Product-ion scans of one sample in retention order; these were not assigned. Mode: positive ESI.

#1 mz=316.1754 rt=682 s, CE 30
105.659:100 69.263:95 200.923:93 99.719:93 84.680:92

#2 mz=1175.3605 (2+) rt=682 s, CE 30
184.074:100 2250.988:39 260.661:32

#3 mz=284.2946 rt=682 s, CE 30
284.293:100 123.365:67 233.976:65 161.779:61 220.884:59

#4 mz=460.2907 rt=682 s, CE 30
159.066:100 50.607:99 90.043:99 50.410:98 53.010:96 117.651:95 116.598:89 156.639:88

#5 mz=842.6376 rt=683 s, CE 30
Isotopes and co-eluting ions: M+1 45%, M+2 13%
184.073:100 784.588:8 659.505:2 185.078:2 777.350:1 453.529:1

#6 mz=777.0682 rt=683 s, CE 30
184.073:100 146.982:25 86.096:12 709.481:9 623.501:7 603.539:6 585.489:6 185.077:6 504.348:6 120.158:6 626.069:5 505.344:5 121.125:5 125.000:5 400.401:5 306.756:5

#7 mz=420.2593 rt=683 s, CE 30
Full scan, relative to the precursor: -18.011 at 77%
238.532:100 76.576:95 325.558:86 197.897:84 315.745:80

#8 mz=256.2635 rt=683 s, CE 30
256.262:100 199.216:24 158.930:21 117.836:20

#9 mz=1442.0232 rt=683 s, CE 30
611.505:100 549.488:87 327.286:47 224.161:44 1133.771:40 437.188:39

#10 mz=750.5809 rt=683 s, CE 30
184.073:100 185.076:29 186.078:29 94.929:5 164.008:5 187.081:5 248.076:4

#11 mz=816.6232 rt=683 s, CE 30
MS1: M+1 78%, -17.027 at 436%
184.074:100 101.805:27 92.612:24 339.830:23 96.663:21

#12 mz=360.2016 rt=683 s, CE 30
135.100:100 159.601:97

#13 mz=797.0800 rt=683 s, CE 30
184.073:100 185.076:4 86.096:3 124.999:2

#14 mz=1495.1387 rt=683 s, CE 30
184.073:100 185.077:11 747.567:7 184.052:5 186.080:3 623.504:3 649.417:2 749.582:2 605.848:2

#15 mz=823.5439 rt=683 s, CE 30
184.073:100 185.077:10 86.096:5 125.000:2 162.956:2

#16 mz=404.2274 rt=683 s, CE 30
88.112:100 130.277:97 139.161:91 206.560:86 254.214:85 150.513:83 107.657:81

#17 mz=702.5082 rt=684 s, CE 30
561.490:100 89.060:71 133.085:62 318.900:42 226.945:39 97.895:36

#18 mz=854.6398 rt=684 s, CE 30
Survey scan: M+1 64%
184.073:100 530.555:10 151.117:9 99.076:9 138.993:8

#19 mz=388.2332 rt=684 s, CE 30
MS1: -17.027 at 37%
88.112:100 182.974:67 237.100:63 244.889:55

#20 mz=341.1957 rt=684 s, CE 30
274.074:100 127.014:94 120.282:93 311.564:90 136.882:88 192.387:78 123.198:75

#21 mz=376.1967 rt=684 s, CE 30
76.857:100 204.863:96 68.545:91 238.239:87 176.036:84

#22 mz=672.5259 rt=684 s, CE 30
89.175:100 346.958:85 166.075:81

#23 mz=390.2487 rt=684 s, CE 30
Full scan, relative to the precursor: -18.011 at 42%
149.023:100 274.783:17 381.321:16 234.279:14 151.978:13 314.850:13

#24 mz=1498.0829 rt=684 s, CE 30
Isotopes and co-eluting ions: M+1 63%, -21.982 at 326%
184.073:100 185.077:10 1105.576:6

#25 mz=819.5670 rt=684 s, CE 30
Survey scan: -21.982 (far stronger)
184.073:100 146.981:24 636.505:21 86.096:13 760.497:7 614.526:7 819.574:6 635.501:4 603.539:4 740.621:3 708.220:3 773.652:3 222.757:3

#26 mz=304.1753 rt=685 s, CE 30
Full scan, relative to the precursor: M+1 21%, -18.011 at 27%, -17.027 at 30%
108.594:100 108.311:98 68.441:98 123.471:94 100.674:93 54.276:92 76.344:92 111.518:89 258.207:86

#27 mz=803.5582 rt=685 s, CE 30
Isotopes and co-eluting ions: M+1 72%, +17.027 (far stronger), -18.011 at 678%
184.073:100 504.348:20 86.097:17 502.328:12 206.028:10 443.699:9 158.881:9 209.070:9

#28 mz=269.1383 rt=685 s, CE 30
93.069:100 84.713:82 86.338:79 104.939:77 150.300:77 140.548:77 50.279:74 51.552:73 139.547:72

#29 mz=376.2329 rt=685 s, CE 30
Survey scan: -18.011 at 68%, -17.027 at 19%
84.055:100 161.878:91 340.608:86 344.752:86

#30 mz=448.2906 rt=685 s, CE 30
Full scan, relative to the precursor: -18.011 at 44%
88.112:100 146.117:57 300.649:56 61.453:54 128.363:53 147.513:51 164.336:49

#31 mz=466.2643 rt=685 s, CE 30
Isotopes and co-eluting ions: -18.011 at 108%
126.985:100 130.588:76

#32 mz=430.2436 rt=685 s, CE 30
68.018:100 90.266:88 52.387:87 114.563:86 210.936:83 97.096:77

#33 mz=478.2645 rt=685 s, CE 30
88.112:100 56.059:61 115.076:59 291.121:58

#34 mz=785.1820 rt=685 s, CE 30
184.073:100 185.077:5 86.096:3 125.000:2

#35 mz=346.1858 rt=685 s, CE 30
225.254:100 306.977:98 305.199:89 267.311:82 101.097:80 122.100:78 100.083:78

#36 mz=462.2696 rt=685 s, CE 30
325.939:100 113.576:94 83.308:91 155.226:91 114.184:83 270.210:80 91.050:73

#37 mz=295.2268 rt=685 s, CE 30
123.082:100 169.861:96 81.922:91 287.745:80

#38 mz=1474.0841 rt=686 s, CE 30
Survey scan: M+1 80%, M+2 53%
184.073:100 784.589:9 746.562:1 436.510:1

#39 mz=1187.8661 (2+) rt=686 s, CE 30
184.073:100 806.568:27 623.503:19 784.584:15 504.347:11 747.500:10 502.334:10 609.617:8 624.510:8 383.357:8 187.185:7

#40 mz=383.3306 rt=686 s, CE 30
383.331:100 54.205:26 100.994:26 94.318:25 178.498:24 54.340:24 158.417:23 129.895:23 68.778:21 109.415:21

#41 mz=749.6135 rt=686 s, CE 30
184.073:100 185.077:28 186.078:19 187.082:4 86.097:3 146.982:1 125.000:1 104.107:1 117.847:1

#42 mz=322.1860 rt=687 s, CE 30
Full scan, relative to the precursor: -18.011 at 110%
240.103:100 147.990:95 58.025:93 79.474:92 70.481:88 117.644:87 71.273:81 68.480:77

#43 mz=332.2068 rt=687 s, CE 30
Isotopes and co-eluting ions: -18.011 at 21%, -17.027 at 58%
88.112:100 65.869:90 267.904:89 121.765:85 111.490:82 223.545:78

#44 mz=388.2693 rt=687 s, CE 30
88.112:100 80.643:65 243.787:65 196.534:61 290.865:60 63.696:60 121.783:57

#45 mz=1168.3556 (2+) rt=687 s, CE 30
184.073:100 768.556:17 807.561:15 806.580:13 623.497:13 641.607:12 223.472:12 1439.054:12 1039.082:12 173.022:12 377.841:11 182.376:10

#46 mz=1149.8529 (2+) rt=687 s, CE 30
184.074:100 278.348:30 336.815:28 380.444:28 174.327:27

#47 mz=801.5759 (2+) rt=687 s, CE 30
184.073:100 660.506:25 761.012:23 588.729:21 274.504:20 246.316:18

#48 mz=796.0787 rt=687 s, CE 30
184.073:100 86.096:3 125.000:1

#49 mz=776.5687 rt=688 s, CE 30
184.073:100 603.534:49 146.982:34 86.096:15

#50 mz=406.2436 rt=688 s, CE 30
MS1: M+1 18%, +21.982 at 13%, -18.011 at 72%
66.958:100 349.918:100 79.683:94

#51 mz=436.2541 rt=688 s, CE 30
149.023:100 167.034:45 178.934:35 353.337:32

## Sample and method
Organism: Caenorhabditis elegans
Mass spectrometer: Thermo Orbitrap ID-X Tribrid
Study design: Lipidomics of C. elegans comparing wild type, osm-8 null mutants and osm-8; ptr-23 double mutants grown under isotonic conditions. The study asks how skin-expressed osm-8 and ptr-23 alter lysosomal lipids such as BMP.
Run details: material: whole worms (day 1 adults); method: positive mode lipidomics, C18; genotype: wild type; medium: NGM plates with OP50, 51 mM NaCl; time: day 1 adult
Dataset: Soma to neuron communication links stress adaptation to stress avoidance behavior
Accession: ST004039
